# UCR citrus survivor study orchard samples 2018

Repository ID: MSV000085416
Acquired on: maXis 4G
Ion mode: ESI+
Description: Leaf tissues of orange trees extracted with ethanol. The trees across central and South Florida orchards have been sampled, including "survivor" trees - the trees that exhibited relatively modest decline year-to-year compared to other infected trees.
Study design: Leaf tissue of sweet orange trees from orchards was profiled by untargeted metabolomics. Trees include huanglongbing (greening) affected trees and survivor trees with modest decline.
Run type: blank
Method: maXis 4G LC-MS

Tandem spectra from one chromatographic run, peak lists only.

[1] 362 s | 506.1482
strong (>30%): 251.0715 281.0795
medium (5-30%): 229.0859 252.0728 259.0943 260.0948 269.0785 282.0847 299.0892
weak (<5%): 230.0869

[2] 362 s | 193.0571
strong (>30%): 152.0307 161.0368 170.0432 179.0451 193.0540
medium (5-30%): 115.0286 133.1001 134.0192 175.0405 182.0554

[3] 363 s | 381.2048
strong (>30%): 271.0982 313.1435 314.1451 371.1090 381.2071
medium (5-30%): 229.0856 257.0717 266.0676 285.1494 379.2388

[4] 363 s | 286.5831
strong (>30%): 229.0839 275.0748
medium (5-30%): 90.9768 105.0146 134.0197 187.0385 213.0574 254.0917 266.0661 284.1832

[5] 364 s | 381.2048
strong (>30%): 313.1427
medium (5-30%): 215.0573 229.0935 257.0822 271.1013 314.1515 362.0981 371.1032 379.0692 381.2065

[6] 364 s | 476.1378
strong (>30%): 251.0682
medium (5-30%): 229.0842 243.1686 245.1163 252.0714 266.0742 269.0800 371.1048
weak (<5%): 187.0404 202.0917

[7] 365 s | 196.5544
strong (>30%): 143.0255 152.0294 161.0353 170.0415 179.0482
medium (5-30%): 129.0696 134.0178 182.0524 193.0548 195.0517

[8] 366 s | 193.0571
strong (>30%): 134.0174 135.0465 152.0309 161.0374 170.0451 193.0581
medium (5-30%): 83.0510 119.0257 143.0238 181.9785

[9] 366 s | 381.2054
strong (>30%): 257.0749 313.1472 314.1497
medium (5-30%): 187.0423 229.0834 266.0622 271.1000 362.1013 371.0970 381.2006

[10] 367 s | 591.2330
strong (>30%): 265.0824 345.2363 349.1426 350.1470
medium (5-30%): 267.1044 281.0770 349.0498 362.0977 371.0974 476.1358

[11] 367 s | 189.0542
strong (>30%): 156.0260 158.0522 174.0629 189.0570
medium (5-30%): 118.0647 131.0496 141.0744 144.1055 147.0648 169.9860

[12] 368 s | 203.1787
strong (>30%): 109.1022 119.0867 177.0456 186.0594 189.0628 203.1821
medium (5-30%): 83.0866 109.0598 147.1148 192.0546

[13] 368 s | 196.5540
strong (>30%): 134.0186 152.0322 161.0347 170.0405 182.0502
medium (5-30%): 89.9618 143.0266 176.0371 179.0437 193.0595

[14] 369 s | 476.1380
strong (>30%): 251.0683
medium (5-30%): 229.0880 252.0715 269.0775 371.1060
weak (<5%): 230.0885 245.1186 259.0504 266.0751 380.1107

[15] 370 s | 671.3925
strong (>30%): 345.2393 349.1427
medium (5-30%): 81.0297 243.1731 244.1842 346.2443 350.1489 351.1491
weak (<5%): 81.0680 305.0868

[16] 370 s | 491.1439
strong (>30%): 265.0822 266.0885 386.1100
medium (5-30%): 116.0323 227.0648 251.0683 252.0630 260.0998 267.0971 281.0833

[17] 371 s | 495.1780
strong (>30%): 251.0681 265.0851 267.1001
medium (5-30%): 235.1301 259.0942 265.0436 266.0873 268.1023 269.0745 388.8192

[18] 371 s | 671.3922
strong (>30%): 345.2422 349.1412
medium (5-30%): 81.0303 125.0573 243.1610 243.1716 343.2244 346.2446 350.1459 429.1340

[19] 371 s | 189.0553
strong (>30%): 89.9610 98.9795 132.0927 147.0673 152.0121 152.0653 167.9661 174.0589 176.0395 185.0477

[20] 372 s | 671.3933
strong (>30%): 345.2422 349.1414
medium (5-30%): 81.0313 243.1719 330.1143 346.2445 350.1437
weak (<5%): 244.1777 324.0905 347.2496

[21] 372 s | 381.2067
strong (>30%): 313.1445
medium (5-30%): 215.0366 229.0846 245.0842 257.0765 275.0733 285.0442 297.0835 314.1445 371.1061

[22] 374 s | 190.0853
strong (>30%): 190.0841
medium (5-30%): 103.0530 117.9618 131.0434 134.0496 147.0702 152.0263 168.9369 172.0439 180.0130

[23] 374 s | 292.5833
strong (>30%): 251.0672
medium (5-30%): 229.0843 252.0691 269.0801 280.0829 281.0820 289.0653 290.0804
weak (<5%): 250.0045 280.1042

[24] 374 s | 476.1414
strong (>30%): 251.0682
medium (5-30%): 229.0865 252.0737 269.0817 303.0526 371.1043 371.1374
weak (<5%): 139.0092 243.1782 251.1580

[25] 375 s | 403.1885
strong (>30%): 80.9490 281.0715 335.1188 371.1074 380.1185
medium (5-30%): 266.0757 283.0840 315.0484 334.1195 339.0452

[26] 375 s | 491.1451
strong (>30%): 251.0683 265.0841
medium (5-30%): 229.0884 259.0950 260.1004 266.0894 267.0993 285.0544 290.0891 386.1090

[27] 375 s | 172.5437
strong (>30%): 132.0037 143.0243 150.0141 152.0295
medium (5-30%): 106.0234 113.9407 131.9180 134.0225 153.9568 169.0551

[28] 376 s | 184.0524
strong (>30%): 134.0190 141.9587 148.0255 152.0309 156.1459 161.0347 170.0424 182.0589
medium (5-30%): 159.9644 162.0392

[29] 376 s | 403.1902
strong (>30%): 80.9482 175.0407 267.0333 335.1255 371.1075 403.1902
medium (5-30%): 195.0165 211.0908 267.0930 285.0429

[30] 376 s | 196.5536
strong (>30%): 161.0353 170.0403 193.0585
medium (5-30%): 143.0255 152.0278 167.0347 172.0812 173.0439 179.0445 182.0513

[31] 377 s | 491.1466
strong (>30%): 265.0836
medium (5-30%): 189.0593 227.0664 229.0874 251.0687 259.0964 260.0996 266.0845 267.0973 386.1135

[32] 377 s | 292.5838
strong (>30%): 251.0691
medium (5-30%): 131.0027 185.0142 252.0702 269.0771 281.0803 290.0811
weak (<5%): 220.9319 271.0562 278.8843

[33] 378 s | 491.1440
strong (>30%): 259.0969 260.0974 265.0845
medium (5-30%): 189.0528 229.0845 230.0844 266.0798 267.0979 281.0760 386.1115

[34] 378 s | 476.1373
strong (>30%): 251.0671
medium (5-30%): 229.0853 252.0755 257.0635 266.0734 269.0773 371.1040
weak (<5%): 259.0932 275.0740 362.0981

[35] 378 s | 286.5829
strong (>30%): 229.0899 266.0708 275.0764
medium (5-30%): 139.0040 175.0846 183.0818 242.2562 257.0621 268.2974 276.0738

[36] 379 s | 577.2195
strong (>30%): 349.1409
medium (5-30%): 244.1728 346.2439 350.1421
weak (<5%): 229.0876 243.1752 251.0663 259.0975 321.1413 345.2516

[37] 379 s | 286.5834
strong (>30%): 229.0884 266.0734 275.0733
medium (5-30%): 149.0122 207.0648 243.0485 248.0591 257.0623 273.0719 282.0361

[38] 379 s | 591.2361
strong (>30%): 349.1436
medium (5-30%): 265.0827 266.0683 275.0731 285.0357 345.2410 350.1437 361.2131 371.1072 476.1398

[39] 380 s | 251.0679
strong (>30%): 251.0715
medium (5-30%): 81.0693 114.0023 117.1288 133.1035 183.0678 192.0963 195.0682 204.0230 238.0852

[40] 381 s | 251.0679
strong (>30%): 251.0708
medium (5-30%): 113.0935 180.0511 201.0562 212.0658 212.1059 218.1640 225.0961 234.2316 249.1043

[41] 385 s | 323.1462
strong (>30%): 281.0786
medium (5-30%): 241.0471 255.0674 259.1015 282.0797 283.0895 290.0800 297.1113 299.0905 323.1427

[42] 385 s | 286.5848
strong (>30%): 229.0847 266.0750 275.0746
medium (5-30%): 226.2281 257.0679 265.0792 269.0745 273.0661 277.7888 285.0465

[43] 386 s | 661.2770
strong (>30%): 403.1857
medium (5-30%): 81.0679 221.1198 259.1008 264.0715 334.1151 335.1299 349.1329 375.1628 404.1980

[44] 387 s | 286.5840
strong (>30%): 229.0898 257.0670 266.0683 275.0728
medium (5-30%): 141.0500 157.0142 230.0369 235.0485 268.1823 268.2189

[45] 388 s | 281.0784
strong (>30%): 281.0803
medium (5-30%): 84.9595 214.9813 221.0785 268.0660
weak (<5%): 97.1005 137.1702 139.0732 182.1098 270.0971

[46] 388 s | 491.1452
strong (>30%): 265.0831
medium (5-30%): 227.0733 229.0852 249.0565 251.0665 259.1024 260.1010 261.1063 267.0978 386.1070

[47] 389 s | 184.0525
strong (>30%): 97.9692 113.9639 123.1141 143.0216 157.0642 159.9690 167.0879 179.0443 182.0494 184.0497

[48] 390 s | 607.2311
strong (>30%): 349.1413
medium (5-30%): 272.0656 281.0789 345.2376 346.2458 350.1460
weak (<5%): 125.0579 299.0835 351.1553 386.1102

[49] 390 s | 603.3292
strong (>30%): 243.1726 345.2396 349.1411
medium (5-30%): 81.0322 125.0570 281.0803 346.2457 386.1037
weak (<5%): 272.0720 350.1462

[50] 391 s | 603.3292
strong (>30%): 345.2407 349.1414
medium (5-30%): 81.0306 125.0577 243.1702 281.0791 327.1627 346.2432 350.1432 386.1127

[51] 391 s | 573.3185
strong (>30%): 345.2397 349.1424
medium (5-30%): 81.0314 125.0580 243.1737 343.2262 346.2469 350.1428 361.0582 379.0722

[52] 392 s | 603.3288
strong (>30%): 345.2421 349.1411
medium (5-30%): 125.0571 243.1705 281.0767 346.2409 350.1438 491.6514
weak (<5%): 273.0745 492.1398

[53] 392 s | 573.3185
strong (>30%): 345.2401 349.1428
medium (5-30%): 81.0306 183.1039 203.1842 243.1729 315.0605 346.2437 350.1393 379.0659

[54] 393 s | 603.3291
strong (>30%): 345.2403 349.1418
medium (5-30%): 81.0308 125.0551 243.1723 281.0773 346.2450 350.1434 491.1386
weak (<5%): 282.0803

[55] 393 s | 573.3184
strong (>30%): 345.2397 349.1397
medium (5-30%): 81.0292 125.0569 243.1744 251.0673 346.2463 350.1380
weak (<5%): 148.1169 343.2227

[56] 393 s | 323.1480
strong (>30%): 281.0783 323.1510
medium (5-30%): 213.0567 239.0653 241.0490 271.0986 282.0790 285.1099 297.1114 299.0853

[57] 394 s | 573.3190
strong (>30%): 345.2390 349.1400
medium (5-30%): 81.0309 163.1467 243.1722 244.1760 343.2254 346.2463 350.1514 379.0697

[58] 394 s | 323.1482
strong (>30%): 281.0801
medium (5-30%): 183.0808 213.0550 239.0695 241.0508 255.0653 282.0879 297.1127 299.0858 323.1479

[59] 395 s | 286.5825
strong (>30%): 229.0883 257.0653 275.0758
medium (5-30%): 140.9497 153.1284 175.0360 187.0346 213.0500 248.0599 266.0709

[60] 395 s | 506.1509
strong (>30%): 251.0693 281.0777
medium (5-30%): 229.0817 252.0741 259.0964 265.0812 269.0794 282.0820 299.0895 401.1168

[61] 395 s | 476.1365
strong (>30%): 229.0858 251.0670
medium (5-30%): 252.0713 269.0772 318.0314 362.1009 371.1051
weak (<5%): 256.1370 266.0685 316.0653

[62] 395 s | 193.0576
strong (>30%): 134.0182 135.0444 143.0249 152.0305 161.0394 170.0411 173.0353 179.0380 191.0302
medium (5-30%): 152.9479

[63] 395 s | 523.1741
strong (>30%): 265.0833
medium (5-30%): 249.0959 258.0445 263.0637 266.0864 267.1006 281.0787 291.1216 315.1015 416.6557

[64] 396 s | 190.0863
strong (>30%): 190.0844
medium (5-30%): 131.0484 131.9541 132.9873 145.0108 148.0710 169.0490 175.0587 176.0418 177.0460

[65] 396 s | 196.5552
strong (>30%): 152.0325 161.0357 170.0418
medium (5-30%): 94.0209 134.0208 173.0461 179.0464 182.0497 184.0545 193.0576

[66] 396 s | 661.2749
strong (>30%): 334.1194 335.1269 403.1896
medium (5-30%): 273.0749 287.0622 349.1434 376.0800 403.1491 404.1952 659.1740

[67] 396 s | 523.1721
strong (>30%): 265.0828 281.0778
medium (5-30%): 137.0598 259.0979 266.0909 267.0997 282.0872 299.0925 395.0643 411.1405

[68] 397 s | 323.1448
strong (>30%): 281.0786 299.0894
medium (5-30%): 183.0808 211.0792 213.0586 239.0701 255.0611 282.0823 285.1073 323.1468

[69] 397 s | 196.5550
strong (>30%): 161.0372 170.0411
medium (5-30%): 134.0207 143.0259 145.0237 152.0310 155.0880 179.0436 182.0520 193.0590

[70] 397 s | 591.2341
strong (>30%): 349.1431 350.1453
medium (5-30%): 229.0858 243.1735 257.0675 265.0823 281.0795 345.2373 371.0996 476.1387

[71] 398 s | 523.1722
strong (>30%): 265.0831 281.0842
medium (5-30%): 230.0517 265.1471 266.0899 267.0973 282.0825 297.0512 299.0879 302.0854

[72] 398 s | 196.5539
strong (>30%): 152.0302 161.0362 170.0396
medium (5-30%): 134.0190 143.0259 155.0862 173.0464 179.0474 184.0524 193.0581

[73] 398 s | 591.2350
strong (>30%): 349.1436 350.1469
medium (5-30%): 163.0645 265.0856 345.2357 346.2491 351.1494 359.0579 371.1007 476.1953

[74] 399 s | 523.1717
strong (>30%): 265.0847 281.0753
medium (5-30%): 164.1544 259.0970 266.0914 267.1010 283.0885 371.1030 387.1055 451.4775

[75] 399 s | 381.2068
strong (>30%): 257.0829 313.1442 371.1014
medium (5-30%): 215.0732 217.0511 229.0492 229.0901 243.1025 314.1411 362.0912

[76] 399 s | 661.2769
strong (>30%): 334.1214 335.1236 403.1960 404.1925
medium (5-30%): 259.0984 279.0989 281.0800 349.1444 416.1456 452.1937

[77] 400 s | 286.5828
strong (>30%): 229.0871 275.0733
medium (5-30%): 175.0423 216.0032 219.0337 243.1333 244.1405 257.0642 257.7472 266.0647

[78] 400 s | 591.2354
strong (>30%): 265.0822 349.1417 350.1413
medium (5-30%): 229.0865 243.1714 248.1233 275.0853 313.0503 335.1209 476.1445

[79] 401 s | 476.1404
strong (>30%): 251.0678
medium (5-30%): 229.0869 252.0728 269.0788 275.0774 371.1023
weak (<5%): 123.0032 245.1177 270.0914 319.0759

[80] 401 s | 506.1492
strong (>30%): 251.0677 281.0789
medium (5-30%): 82.9460 229.0834 252.0728 259.0960 265.0858 269.0760 299.0879 401.1116

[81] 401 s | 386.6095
strong (>30%): 137.0597 349.1452
medium (5-30%): 229.0974 236.0401 246.9761 265.0734 283.0945 322.1111 361.0654 368.3143

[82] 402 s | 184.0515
strong (>30%): 141.9582 161.0358 170.0413 179.0434 182.0503
medium (5-30%): 107.0031 143.0247 144.9938 152.0277 178.0544

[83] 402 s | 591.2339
strong (>30%): 349.1414
medium (5-30%): 243.1695 265.0825 266.0668 267.0361 335.1187 345.2431 350.1494 371.1081 476.1451

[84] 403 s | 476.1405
strong (>30%): 251.0672
medium (5-30%): 213.0143 229.0888 230.0834 252.0719 266.0667 269.0760 343.0630 371.1098 380.1109

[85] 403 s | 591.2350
strong (>30%): 349.1424
medium (5-30%): 229.0851 244.1720 265.0926 266.0884 345.2454 346.2480 350.1458 371.1038 476.1348

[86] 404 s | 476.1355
strong (>30%): 251.0682
medium (5-30%): 107.0843 213.0549 229.0869 245.1183 252.0714 269.0789 275.0795 285.0394 371.1054

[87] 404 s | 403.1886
strong (>30%): 229.0896 335.1295 371.1089 403.1884
medium (5-30%): 80.9463 266.0727 327.1691 334.1154 380.1094 394.1177

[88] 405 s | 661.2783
strong (>30%): 403.1900
medium (5-30%): 263.0252 275.1288 337.1116 344.1270 355.1974 402.0917 419.0952 435.0961 440.0366

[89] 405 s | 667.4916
strong (>30%): 243.1732 345.2413 349.1412
medium (5-30%): 81.0321 125.0556 317.0357 343.2203 379.2176 401.1177 429.1145

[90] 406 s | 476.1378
strong (>30%): 251.0697
medium (5-30%): 213.0566 229.0875 230.0899 252.0688 266.0706 269.0857 363.7341 365.1063 371.1055

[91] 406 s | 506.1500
strong (>30%): 251.0688 281.0808
medium (5-30%): 229.0876 252.0708 259.0955 265.0844 282.0821 299.0895 300.0934 386.1073

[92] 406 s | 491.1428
strong (>30%): 265.0835
medium (5-30%): 251.0675 252.0737 259.1005 260.1012 267.1002 290.0852 377.1036 386.1091 395.1150

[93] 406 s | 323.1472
strong (>30%): 281.0788
medium (5-30%): 213.0524 239.0675 241.0510 255.0648 282.0857 285.1111 290.0819 299.0894 323.1451

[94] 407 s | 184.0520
strong (>30%): 114.9562 147.1276 149.0210 152.0324 159.9656 161.0376 165.0607 170.0406 179.0444 182.0525

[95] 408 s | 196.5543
strong (>30%): 134.0213 143.0268 152.0301 161.0361 170.0419 182.0528
medium (5-30%): 89.9616 167.0347 184.0529 193.0565

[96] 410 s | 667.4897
strong (>30%): 345.2404 349.1424
medium (5-30%): 125.0569 203.1753 243.0652 243.1762 244.1776 435.1290 441.6605 495.4207

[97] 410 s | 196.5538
strong (>30%): 152.0297 161.0354 170.0405
medium (5-30%): 89.9618 134.0220 143.0238 155.0858 182.0526 193.0364 193.0583

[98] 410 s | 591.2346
strong (>30%): 349.1409
medium (5-30%): 213.0533 229.0826 236.1105 257.0641 267.1053 303.0510 345.2425 371.1059 476.1350

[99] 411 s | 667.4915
strong (>30%): 345.2409 349.1401
medium (5-30%): 121.1012 125.0634 243.1710 346.2494 350.1418 367.2194 402.1239 437.1933

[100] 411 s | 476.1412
strong (>30%): 251.0677
medium (5-30%): 229.0851 245.1186 251.1005 252.0709 269.0780 362.1012 371.1039
weak (<5%): 270.0807 275.0774

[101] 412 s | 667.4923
strong (>30%): 243.1732 345.2423 349.1420
medium (5-30%): 125.0569 163.1444 259.1008 328.1399 343.2188 346.2458 441.1437

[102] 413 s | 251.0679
strong (>30%): 251.0699
medium (5-30%): 120.0452 123.0390 164.9874 171.0811 195.0678 209.0656 219.1216 232.1138 235.0215

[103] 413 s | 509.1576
strong (>30%): 251.0674 281.0791
medium (5-30%): 252.0699 269.0828 270.0817 282.0823 299.0895
weak (<5%): 251.1205 267.0966 283.0868

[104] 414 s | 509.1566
strong (>30%): 251.0678 281.0786
medium (5-30%): 252.0709 265.0800 282.0818 299.0917
weak (<5%): 229.0828 267.1002 269.0763 300.1002

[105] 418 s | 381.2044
strong (>30%): 313.1441
medium (5-30%): 215.0779 255.0996 257.0790 266.0695 271.0969 303.0521 314.1515 371.1020 381.2012

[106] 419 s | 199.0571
strong (>30%): 117.9373 130.0475 143.0512 165.0730 179.0376 185.0782 187.0114 193.0031 194.0535 197.0600

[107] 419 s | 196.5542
strong (>30%): 143.0247 152.0291 161.0355 170.0410 179.0459 182.0516
medium (5-30%): 89.9599 134.0215 173.0452 185.0451

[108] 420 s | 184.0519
strong (>30%): 161.0345 170.0406
medium (5-30%): 124.0362 143.9589 157.1228 163.0159 166.9877 167.0651 172.1039 182.0513

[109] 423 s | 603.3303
strong (>30%): 345.2392 349.1423
medium (5-30%): 81.0304 125.0558 243.1725 281.0798 346.2443 350.1433 386.1091
weak (<5%): 244.1770

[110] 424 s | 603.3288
strong (>30%): 345.2386 349.1413
medium (5-30%): 81.0321 125.0565 243.1737 244.1695 281.0799 346.2452 350.1483 491.6543

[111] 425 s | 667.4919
strong (>30%): 243.1705 345.2419 349.1385
medium (5-30%): 81.0308 125.0588 243.0648 346.2443 347.2504 429.1303 441.1493

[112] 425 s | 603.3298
strong (>30%): 345.2397 349.1414
medium (5-30%): 81.0306 125.0568 183.0999 243.1705 281.0824 346.2422 350.1443 386.1104

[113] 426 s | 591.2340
strong (>30%): 349.1468 350.1506
medium (5-30%): 257.0702 266.0693 269.1173 333.0683 350.0854 361.8343 392.4213 574.0843

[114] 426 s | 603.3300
strong (>30%): 345.2401 349.1417
medium (5-30%): 81.0308 125.0567 243.1729 281.0791 346.2482 350.1416 386.1089 491.1435

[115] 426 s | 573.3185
strong (>30%): 125.0561 345.2439 346.2453 349.1425
medium (5-30%): 81.0283 163.1476 243.1736 295.1472 322.0409 350.1448

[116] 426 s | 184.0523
strong (>30%): 143.0255 161.0357
medium (5-30%): 97.9694 110.1053 153.9839 155.0412 159.9663 170.0409 172.0368 179.0442

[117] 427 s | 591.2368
strong (>30%): 265.0824 349.1399
medium (5-30%): 243.1744 266.0702 267.0396 317.0602 331.2326 333.1174 346.2475 350.1382

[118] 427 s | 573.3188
strong (>30%): 345.2417 349.1402
medium (5-30%): 81.0324 125.0563 243.1736 346.2393 350.1464 361.0570 367.1542 379.0741
